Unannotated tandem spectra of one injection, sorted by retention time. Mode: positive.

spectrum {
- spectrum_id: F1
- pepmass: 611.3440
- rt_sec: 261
| Mass | INTENSITY |
| ----- | ----- |
| 150.0917 | 44 |
| 168.1035 | 70 |
| 169.1064 | 6 |
| 275.1763 | 31 |
| 276.1743 | 7 |
| 293.1854 | 100 |
| 294.1926 | 17 |
| 295.1911 | 5 |
| 593.3332 | 6 |
| 611.3428 | 66 |
}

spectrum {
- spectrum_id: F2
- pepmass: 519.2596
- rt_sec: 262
| Mass | INTENSITY |
| ----- | ----- |
| 363.1939 | 22 |
| 377.2089 | 20 |
| 381.2058 | 30 |
| 399.2181 | 50 |
| 405.2080 | 33 |
| 423.2162 | 47 |
| 441.2257 | 43 |
| 442.2290 | 21 |
| 459.2374 | 19 |
| 519.2579 | 100 |
}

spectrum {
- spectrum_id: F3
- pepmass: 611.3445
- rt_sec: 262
| Mass | INTENSITY |
| ----- | ----- |
| 150.0926 | 35 |
| 151.0967 | 5 |
| 168.1033 | 77 |
| 169.1069 | 10 |
| 233.1696 | 12 |
| 275.1744 | 27 |
| 276.1764 | 9 |
| 293.1861 | 100 |
| 294.1880 | 7 |
| 611.3428 | 64 |
}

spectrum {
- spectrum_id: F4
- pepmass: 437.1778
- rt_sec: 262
| Mass | INTENSITY |
| ----- | ----- |
| 89.0616 | 13 |
| 175.1149 | 19 |
| 235.1348 | 28 |
| 297.2278 | 6 |
| 317.1316 | 5 |
| 377.1562 | 20 |
| 378.1294 | 5 |
| 401.3115 | 10 |
| 419.3123 | 8 |
| 437.1779 | 100 |
}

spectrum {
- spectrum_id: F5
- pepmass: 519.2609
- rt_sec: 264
| Mass | INTENSITY |
| ----- | ----- |
| 283.1372 | 27 |
| 351.1943 | 47 |
| 397.2030 | 32 |
| 399.2176 | 68 |
| 415.2172 | 46 |
| 423.2169 | 29 |
| 439.2117 | 36 |
| 441.2328 | 39 |
| 517.2434 | 53 |
| 519.2545 | 100 |
}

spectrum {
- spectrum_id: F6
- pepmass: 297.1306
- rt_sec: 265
| Mass | INTENSITY |
| ----- | ----- |
| 80.0656 | 14 |
| 147.0480 | 10 |
| 173.1213 | 11 |
| 189.0865 | 12 |
| 218.1137 | 11 |
| 237.1084 | 18 |
| 279.2200 | 15 |
| 292.9925 | 13 |
| 295.1586 | 32 |
| 297.1301 | 100 |
}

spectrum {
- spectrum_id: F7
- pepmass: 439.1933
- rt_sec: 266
| Mass | INTENSITY |
| ----- | ----- |
| 126.0947 | 8 |
| 221.1354 | 7 |
| 319.1490 | 7 |
| 377.1699 | 9 |
| 378.1721 | 7 |
| 379.1769 | 14 |
| 436.3543 | 6 |
| 437.1783 | 17 |
| 437.2692 | 6 |
| 439.1943 | 100 |
}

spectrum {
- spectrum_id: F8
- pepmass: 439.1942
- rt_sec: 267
| Mass | INTENSITY |
| ----- | ----- |
| 225.1497 | 9 |
| 235.1447 | 6 |
| 267.0802 | 10 |
| 269.1526 | 10 |
| 295.1632 | 7 |
| 319.1552 | 17 |
| 326.6561 | 7 |
| 379.1777 | 10 |
| 437.1886 | 13 |
| 439.1929 | 100 |
}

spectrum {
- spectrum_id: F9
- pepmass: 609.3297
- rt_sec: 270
| Mass | INTENSITY |
| ----- | ----- |
| 215.1275 | 11 |
| 258.7158 | 11 |
| 317.1525 | 50 |
| 331.1658 | 61 |
| 332.1687 | 13 |
| 344.1725 | 11 |
| 415.2504 | 11 |
| 484.2482 | 78 |
| 485.2472 | 39 |
| 609.3266 | 100 |
}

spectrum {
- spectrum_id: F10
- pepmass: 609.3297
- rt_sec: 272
| Mass | INTENSITY |
| ----- | ----- |
| 133.0895 | 11 |
| 177.1137 | 7 |
| 221.0962 | 6 |
| 273.1846 | 7 |
| 317.1503 | 26 |
| 331.1650 | 32 |
| 484.2451 | 67 |
| 485.2461 | 18 |
| 607.3483 | 7 |
| 609.3287 | 100 |
}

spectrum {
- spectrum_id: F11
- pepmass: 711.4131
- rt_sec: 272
| Mass | INTENSITY |
| ----- | ----- |
| 133.0882 | 6 |
| 143.1131 | 8 |
| 153.1027 | 5 |
| 177.1047 | 7 |
| 458.7616 | 8 |
| 533.3221 | 5 |
| 555.8754 | 6 |
| 595.2613 | 6 |
| 691.4324 | 8 |
| 711.4129 | 100 |
}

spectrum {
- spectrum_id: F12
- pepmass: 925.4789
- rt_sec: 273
| Mass | INTENSITY |
| ----- | ----- |
| 155.0710 | 61 |
| 161.0446 | 37 |
| 418.3222 | 26 |
| 435.3247 | 100 |
| 453.3383 | 52 |
| 629.3607 | 26 |
| 647.3653 | 28 |
| 789.4169 | 38 |
| 807.4077 | 30 |
| 925.4839 | 37 |
}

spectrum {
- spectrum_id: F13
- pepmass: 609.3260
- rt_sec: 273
| Mass | INTENSITY |
| ----- | ----- |
| 133.0886 | 13 |
| 215.7938 | 10 |
| 289.1541 | 10 |
| 317.1493 | 21 |
| 331.1655 | 21 |
| 484.2443 | 48 |
| 485.2461 | 31 |
| 602.2845 | 12 |
| 607.3436 | 10 |
| 609.3273 | 100 |
}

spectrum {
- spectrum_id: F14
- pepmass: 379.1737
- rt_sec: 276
| Mass | INTENSITY |
| ----- | ----- |
| 97.0751 | 9 |
| 117.0750 | 15 |
| 145.0999 | 6 |
| 159.1156 | 14 |
| 177.1254 | 10 |
| 205.1136 | 7 |
| 261.1490 | 10 |
| 306.0060 | 7 |
| 319.1493 | 7 |
| 379.1720 | 100 |
}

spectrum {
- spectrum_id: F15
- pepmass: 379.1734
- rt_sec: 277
| Mass | INTENSITY |
| ----- | ----- |
| 85.0348 | 6 |
| 121.1068 | 9 |
| 258.2355 | 5 |
| 259.1319 | 11 |
| 295.1137 | 6 |
| 301.1676 | 11 |
| 319.1506 | 25 |
| 321.1689 | 11 |
| 377.2083 | 5 |
| 379.1713 | 100 |
}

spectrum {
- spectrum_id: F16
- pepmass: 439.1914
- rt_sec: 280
| Mass | INTENSITY |
| ----- | ----- |
| 131.0862 | 15 |
| 141.0672 | 12 |
| 175.1472 | 15 |
| 177.1276 | 13 |
| 259.1373 | 19 |
| 379.1766 | 15 |
| 409.7740 | 10 |
| 423.3299 | 15 |
| 437.2740 | 10 |
| 439.1933 | 100 |
}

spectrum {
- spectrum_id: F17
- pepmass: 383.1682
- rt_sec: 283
| Mass | INTENSITY |
| ----- | ----- |
| 93.0751 | 2 |
| 121.1033 | 10 |
| 141.0553 | 2 |
| 321.1667 | 7 |
| 322.1692 | 3 |
| 323.1486 | 16 |
| 367.2220 | 2 |
| 381.1903 | 28 |
| 381.2432 | 3 |
| 383.1676 | 100 |
}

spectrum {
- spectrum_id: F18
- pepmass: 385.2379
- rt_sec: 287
| Mass | INTENSITY |
| ----- | ----- |
| 155.0889 | 9 |
| 213.1300 | 16 |
| 231.1333 | 9 |
| 323.1494 | 14 |
| 323.1952 | 9 |
| 324.2033 | 9 |
| 351.0228 | 9 |
| 383.1649 | 36 |
| 383.2599 | 9 |
| 385.2370 | 100 |
}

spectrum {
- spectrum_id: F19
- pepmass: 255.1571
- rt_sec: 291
| Mass | INTENSITY |
| ----- | ----- |
| 107.0911 | 8 |
| 109.1046 | 6 |
| 194.0908 | 6 |
| 198.0717 | 6 |
| 210.1784 | 9 |
| 229.1579 | 6 |
| 231.0379 | 10 |
| 239.1526 | 16 |
| 253.1818 | 6 |
| 255.1606 | 100 |
}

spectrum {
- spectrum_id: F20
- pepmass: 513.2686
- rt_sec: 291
| Mass | INTENSITY |
| ----- | ----- |
| 155.1081 | 11 |
| 188.1066 | 7 |
| 189.1317 | 9 |
| 246.1593 | 9 |
| 332.2285 | 8 |
| 443.2052 | 12 |
| 461.2238 | 11 |
| 467.2758 | 12 |
| 511.2225 | 13 |
| 513.2690 | 100 |
}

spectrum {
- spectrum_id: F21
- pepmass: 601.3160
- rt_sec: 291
| Mass | INTENSITY |
| ----- | ----- |
| 120.0921 | 8 |
| 133.0888 | 7 |
| 245.1507 | 5 |
| 280.0654 | 5 |
| 363.1759 | 7 |
| 413.2160 | 5 |
| 462.1175 | 6 |
| 539.2382 | 5 |
| 599.2677 | 12 |
| 601.3193 | 100 |
}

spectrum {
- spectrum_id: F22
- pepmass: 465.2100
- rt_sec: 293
| Mass | INTENSITY |
| ----- | ----- |
| 101.0600 | 8 |
| 119.0871 | 6 |
| 131.0873 | 8 |
| 147.1183 | 7 |
| 159.1127 | 5 |
| 263.1654 | 8 |
| 285.1515 | 7 |
| 345.1742 | 7 |
| 405.1872 | 10 |
| 465.2090 | 100 |
}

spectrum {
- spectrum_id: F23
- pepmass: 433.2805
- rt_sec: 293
| Mass | INTENSITY |
| ----- | ----- |
| 119.0417 | 5 |
| 124.0991 | 6 |
| 129.0692 | 5 |
| 137.0471 | 100 |
| 139.1186 | 5 |
| 174.9988 | 5 |
| 237.0711 | 6 |
| 286.1942 | 6 |
| 322.3908 | 5 |
| 433.2797 | 87 |
}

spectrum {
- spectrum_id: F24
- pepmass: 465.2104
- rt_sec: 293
| Mass | INTENSITY |
| ----- | ----- |
| 105.0717 | 11 |
| 119.0848 | 14 |
| 137.1005 | 14 |
| 145.1028 | 16 |
| 148.1195 | 13 |
| 159.1184 | 12 |
| 347.1821 | 11 |
| 405.1923 | 17 |
| 407.2018 | 15 |
| 465.2089 | 100 |
}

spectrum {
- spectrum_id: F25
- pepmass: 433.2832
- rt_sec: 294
| Mass | INTENSITY |
| ----- | ----- |
| 97.0717 | 13 |
| 134.1005 | 9 |
| 137.0482 | 100 |
| 138.0500 | 15 |
| 252.0401 | 11 |
| 281.2259 | 10 |
| 309.1585 | 9 |
| 355.9719 | 9 |
| 430.6883 | 9 |
| 433.2831 | 89 |
}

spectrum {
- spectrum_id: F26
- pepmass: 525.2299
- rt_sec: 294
| Mass | INTENSITY |
| ----- | ----- |
| 79.0576 | 13 |
| 121.1073 | 11 |
| 143.0849 | 14 |
| 146.1110 | 12 |
| 483.1601 | 11 |
| 492.3128 | 11 |
| 506.3708 | 11 |
| 521.9501 | 11 |
| 523.2311 | 17 |
| 525.2300 | 100 |
}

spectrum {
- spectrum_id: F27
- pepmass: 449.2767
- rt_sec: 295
| Mass | INTENSITY |
| ----- | ----- |
| 153.0424 | 100 |
| 261.2228 | 8 |
| 279.2327 | 27 |
| 351.2157 | 13 |
| 414.2958 | 8 |
| 431.2669 | 30 |
| 432.2767 | 6 |
| 447.2610 | 7 |
| 447.2795 | 6 |
| 449.2780 | 82 |
}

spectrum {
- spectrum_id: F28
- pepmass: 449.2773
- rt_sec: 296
| Mass | INTENSITY |
| ----- | ----- |
| 147.1190 | 9 |
| 153.0422 | 100 |
| 279.2277 | 14 |
| 351.2102 | 8 |
| 387.2042 | 8 |
| 414.2959 | 17 |
| 431.2683 | 27 |
| 432.2656 | 18 |
| 432.3124 | 11 |
| 449.2752 | 68 |
}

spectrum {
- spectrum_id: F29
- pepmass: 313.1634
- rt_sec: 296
| Mass | INTENSITY |
| ----- | ----- |
| 95.0845 | 10 |
| 153.0534 | 14 |
| 177.0898 | 7 |
| 200.1456 | 7 |
| 209.1176 | 12 |
| 210.1186 | 11 |
| 293.2187 | 7 |
| 305.9070 | 7 |
| 311.1815 | 9 |
| 313.1621 | 100 |
}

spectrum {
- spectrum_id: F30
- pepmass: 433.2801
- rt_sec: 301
| Mass | INTENSITY |
| ----- | ----- |
| 137.0474 | 13 |
| 415.2699 | 6 |
| 431.2628 | 100 |
| 433.2785 | 12 |
}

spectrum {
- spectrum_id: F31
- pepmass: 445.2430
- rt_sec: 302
| Mass | INTENSITY |
| ----- | ----- |
| 275.1187 | 3 |
| 286.1975 | 3 |
| 297.1344 | 3 |
| 319.1342 | 5 |
| 387.2355 | 3 |
| 411.2898 | 8 |
| 429.3012 | 40 |
| 430.2982 | 5 |
| 443.3495 | 3 |
| 445.2413 | 100 |
}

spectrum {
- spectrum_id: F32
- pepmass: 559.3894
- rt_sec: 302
| Mass | INTENSITY |
| ----- | ----- |
| 89.0626 | 5 |
| 133.0887 | 6 |
| 171.1393 | 100 |
| 172.1441 | 12 |
| 177.1157 | 3 |
| 541.3621 | 19 |
| 542.3617 | 5 |
| 559.3904 | 14 |
}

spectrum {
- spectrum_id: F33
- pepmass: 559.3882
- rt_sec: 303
| Mass | INTENSITY |
| ----- | ----- |
| 89.0620 | 5 |
| 133.0876 | 6 |
| 171.1391 | 100 |
| 172.1423 | 10 |
| 541.3595 | 28 |
| 542.3602 | 9 |
| 559.3878 | 14 |
}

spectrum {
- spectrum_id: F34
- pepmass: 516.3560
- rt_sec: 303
| Mass | INTENSITY |
| ----- | ----- |
| 89.0620 | 4 |
| 133.0885 | 4 |
| 171.1393 | 100 |
| 172.1422 | 11 |
| 497.3336 | 18 |
| 498.3306 | 5 |
| 514.3594 | 22 |
}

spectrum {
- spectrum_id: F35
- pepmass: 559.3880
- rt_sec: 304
| Mass | INTENSITY |
| ----- | ----- |
| 89.0619 | 5 |
| 133.0879 | 6 |
| 171.1392 | 100 |
| 172.1429 | 10 |
| 541.3588 | 26 |
| 542.3619 | 8 |
| 559.3887 | 18 |
}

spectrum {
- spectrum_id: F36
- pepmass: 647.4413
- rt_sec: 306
| Mass | INTENSITY |
| ----- | ----- |
| 89.0617 | 8 |
| 133.0873 | 7 |
| 171.1393 | 100 |
| 172.1432 | 11 |
| 177.1135 | 5 |
| 629.4118 | 14 |
| 630.4152 | 4 |
| 647.4405 | 24 |
}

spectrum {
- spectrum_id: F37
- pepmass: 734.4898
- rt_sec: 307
| Mass | INTENSITY |
| ----- | ----- |
| 89.0616 | 5 |
| 133.0880 | 7 |
| 171.1395 | 82 |
| 172.1424 | 10 |
| 717.4680 | 10 |
| 734.4896 | 100 |
}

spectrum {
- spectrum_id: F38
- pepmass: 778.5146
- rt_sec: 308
| Mass | INTENSITY |
| ----- | ----- |
| 133.0867 | 13 |
| 171.1391 | 91 |
| 172.1417 | 8 |
| 309.2596 | 25 |
| 355.2663 | 26 |
| 373.2753 | 38 |
| 391.2839 | 50 |
| 392.2864 | 9 |
| 761.4967 | 16 |
| 778.5148 | 100 |
}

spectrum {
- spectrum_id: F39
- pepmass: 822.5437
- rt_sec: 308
| Mass | INTENSITY |
| ----- | ----- |
| 89.0619 | 8 |
| 133.0901 | 9 |
| 171.1395 | 100 |
| 172.1432 | 15 |
| 177.1174 | 9 |
| 373.2722 | 5 |
| 429.2370 | 5 |
| 805.4929 | 4 |
| 805.5358 | 4 |
| 822.5423 | 72 |
}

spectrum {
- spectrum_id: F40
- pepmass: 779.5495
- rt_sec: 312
| Mass | INTENSITY |
| ----- | ----- |
| 309.2585 | 38 |
| 325.2520 | 41 |
| 355.2633 | 44 |
| 371.2592 | 99 |
| 372.2617 | 26 |
| 373.2737 | 61 |
| 389.2686 | 75 |
| 390.2710 | 25 |
| 391.2829 | 100 |
| 392.2874 | 17 |
}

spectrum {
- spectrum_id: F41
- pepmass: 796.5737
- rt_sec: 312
| Mass | INTENSITY |
| ----- | ----- |
| 325.2521 | 13 |
| 371.2587 | 31 |
| 372.2639 | 8 |
| 389.2696 | 21 |
| 391.2838 | 12 |
| 406.2957 | 33 |
| 407.2994 | 9 |
| 411.2518 | 100 |
| 412.2552 | 17 |
| 413.2632 | 14 |
}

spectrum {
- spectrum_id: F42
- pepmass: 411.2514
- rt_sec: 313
| Mass | INTENSITY |
| ----- | ----- |
| 93.0742 | 1 |
| 149.1337 | 2 |
| 291.1537 | 1 |
| 349.1954 | 1 |
| 351.1752 | 1 |
| 352.1759 | 1 |
| 374.2757 | 1 |
| 392.2774 | 1 |
| 409.2154 | 2 |
| 411.2511 | 100 |
}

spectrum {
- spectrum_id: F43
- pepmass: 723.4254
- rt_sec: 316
| Mass | INTENSITY |
| ----- | ----- |
| 335.2205 | 5 |
| 337.2308 | 5 |
| 355.2645 | 6 |
| 373.2721 | 5 |
| 411.2509 | 100 |
| 412.2527 | 25 |
| 413.2645 | 20 |
| 414.2661 | 4 |
| 721.4471 | 3 |
}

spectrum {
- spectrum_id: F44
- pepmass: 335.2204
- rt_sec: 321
| Mass | INTENSITY |
| ----- | ----- |
| 95.0900 | 5 |
| 121.1021 | 3 |
| 145.1018 | 3 |
| 154.0993 | 3 |
| 163.0790 | 3 |
| 216.1189 | 3 |
| 250.1508 | 4 |
| 276.1639 | 3 |
| 313.8376 | 3 |
| 335.2201 | 100 |
}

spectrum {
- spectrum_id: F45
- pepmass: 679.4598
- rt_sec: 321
| Mass | INTENSITY |
| ----- | ----- |
| 199.1499 | 5 |
| 259.1713 | 3 |
| 320.1928 | 2 |
| 335.2191 | 2 |
| 349.1836 | 2 |
| 353.2038 | 2 |
| 497.2700 | 3 |
| 559.2748 | 4 |
| 676.4864 | 3 |
| 679.4595 | 100 |
}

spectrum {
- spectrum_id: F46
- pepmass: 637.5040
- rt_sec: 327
| Mass | INTENSITY |
| ----- | ----- |
| 121.1010 | 4 |
| 191.1815 | 10 |
| 209.1919 | 16 |
| 227.2022 | 60 |
| 228.2050 | 11 |
| 245.2121 | 11 |
| 339.2693 | 6 |
| 357.2790 | 100 |
| 358.2814 | 30 |
| 375.2884 | 11 |
}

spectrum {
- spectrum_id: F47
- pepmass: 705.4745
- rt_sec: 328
| Mass | INTENSITY |
| ----- | ----- |
| 135.1175 | 6 |
| 337.2516 | 13 |
| 339.2648 | 7 |
| 355.2630 | 46 |
| 356.2666 | 10 |
| 357.2795 | 100 |
| 358.2825 | 25 |
| 373.2729 | 40 |
| 374.2788 | 11 |
| 375.2873 | 6 |
}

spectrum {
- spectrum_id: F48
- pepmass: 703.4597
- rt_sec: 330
| Mass | INTENSITY |
| ----- | ----- |
| 225.1631 | 10 |
| 285.1846 | 10 |
| 337.2531 | 38 |
| 338.2557 | 9 |
| 355.2639 | 99 |
| 356.2659 | 20 |
| 357.2783 | 46 |
| 358.2815 | 12 |
| 373.2734 | 100 |
| 374.2754 | 19 |
}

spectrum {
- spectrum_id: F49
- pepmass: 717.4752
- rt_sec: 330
| Mass | INTENSITY |
| ----- | ----- |
| 159.1169 | 7 |
| 247.1680 | 7 |
| 337.2532 | 27 |
| 338.2597 | 7 |
| 355.2648 | 100 |
| 356.2660 | 23 |
| 357.2759 | 31 |
| 358.2836 | 8 |
| 373.2749 | 79 |
| 374.2755 | 29 |
}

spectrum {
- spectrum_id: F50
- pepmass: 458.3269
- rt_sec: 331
| Mass | INTENSITY |
| ----- | ----- |
| 133.1060 | 3 |
| 147.1173 | 4 |
| 149.1044 | 3 |
| 177.1742 | 3 |
| 215.1796 | 2 |
| 301.2149 | 2 |
| 337.2369 | 3 |
| 440.3172 | 6 |
| 441.3100 | 7 |
| 458.3261 | 100 |
}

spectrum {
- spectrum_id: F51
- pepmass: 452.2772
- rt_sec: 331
| Mass | INTENSITY |
| ----- | ----- |
| 81.0748 | 4 |
| 171.1396 | 5 |
| 216.0622 | 8 |
| 280.2641 | 9 |
| 311.2574 | 100 |
| 312.2615 | 24 |
| 391.2416 | 5 |
| 405.1671 | 6 |
| 434.2639 | 26 |
| 452.2749 | 66 |
}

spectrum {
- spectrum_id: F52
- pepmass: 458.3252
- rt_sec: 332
| Mass | INTENSITY |
| ----- | ----- |
| 105.0661 | 8 |
| 133.0862 | 7 |
| 161.1312 | 7 |
| 177.1647 | 8 |
| 181.1089 | 9 |
| 213.1607 | 8 |
| 299.2274 | 9 |
| 396.3231 | 8 |
| 440.3072 | 8 |
| 458.3268 | 100 |
}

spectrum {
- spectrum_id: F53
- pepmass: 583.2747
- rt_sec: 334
| Mass | INTENSITY |
| ----- | ----- |
| 133.1031 | 11 |
| 171.1372 | 9 |
| 403.2088 | 10 |
| 461.2585 | 16 |
| 463.2340 | 15 |
| 521.2686 | 19 |
| 523.2491 | 24 |
| 524.2523 | 8 |
| 581.2933 | 77 |
| 583.2727 | 100 |
}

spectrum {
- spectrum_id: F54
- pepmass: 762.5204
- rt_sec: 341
| Mass | INTENSITY |
| ----- | ----- |
| 89.0621 | 7 |
| 133.0876 | 6 |
| 199.1708 | 91 |
| 200.1724 | 13 |
| 745.4949 | 7 |
| 746.5007 | 4 |
| 762.5209 | 100 |
}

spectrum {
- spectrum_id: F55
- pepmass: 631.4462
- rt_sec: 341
| Mass | INTENSITY |
| ----- | ----- |
| 89.0618 | 4 |
| 133.0882 | 6 |
| 199.1707 | 100 |
| 200.1738 | 12 |
| 613.4175 | 12 |
| 614.4202 | 4 |
| 631.4480 | 16 |
}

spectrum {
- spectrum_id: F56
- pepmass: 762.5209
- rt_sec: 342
| Mass | INTENSITY |
| ----- | ----- |
| 89.0619 | 6 |
| 133.0894 | 5 |
| 199.1708 | 100 |
| 200.1744 | 13 |
| 745.4910 | 6 |
| 762.5222 | 55 |
}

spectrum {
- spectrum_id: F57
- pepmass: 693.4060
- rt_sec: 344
| Mass | INTENSITY |
| ----- | ----- |
| 133.0865 | 6 |
| 349.1885 | 12 |
| 350.1820 | 13 |
| 351.1852 | 6 |
| 371.1533 | 6 |
| 615.3489 | 9 |
| 635.3972 | 8 |
| 636.4057 | 6 |
| 691.4480 | 9 |
| 693.4008 | 100 |
}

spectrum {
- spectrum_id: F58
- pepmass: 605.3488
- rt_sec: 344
| Mass | INTENSITY |
| ----- | ----- |
| 133.0582 | 8 |
| 173.0596 | 8 |
| 190.0818 | 27 |
| 193.0508 | 8 |
| 199.1646 | 7 |
| 207.0632 | 8 |
| 416.2889 | 9 |
| 429.1189 | 11 |
| 603.3994 | 10 |
| 605.3507 | 100 |
}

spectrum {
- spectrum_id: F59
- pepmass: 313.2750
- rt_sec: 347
| Mass | INTENSITY |
| ----- | ----- |
| 85.1050 | 6 |
| 109.1031 | 9 |
| 135.1214 | 5 |
| 136.0851 | 5 |
| 175.1209 | 5 |
| 194.0796 | 7 |
| 275.2033 | 8 |
| 284.2385 | 5 |
| 295.1918 | 5 |
| 313.2725 | 100 |
}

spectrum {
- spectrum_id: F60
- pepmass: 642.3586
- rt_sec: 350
| Mass | INTENSITY |
| ----- | ----- |
| 152.0731 | 35 |
| 188.0963 | 46 |
| 283.2130 | 19 |
| 339.2914 | 63 |
| 340.3055 | 24 |
| 558.3177 | 61 |
| 606.3443 | 67 |
| 639.3060 | 34 |
| 639.3666 | 21 |
| 642.3587 | 100 |
}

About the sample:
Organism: Homo sapiens
Instrument: maXis impact HD
Method: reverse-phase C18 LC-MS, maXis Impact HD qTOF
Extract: 90% ethanol-water
Material: stool (fecal swab)
Data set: American Gut Phase 1 - Metabolomics
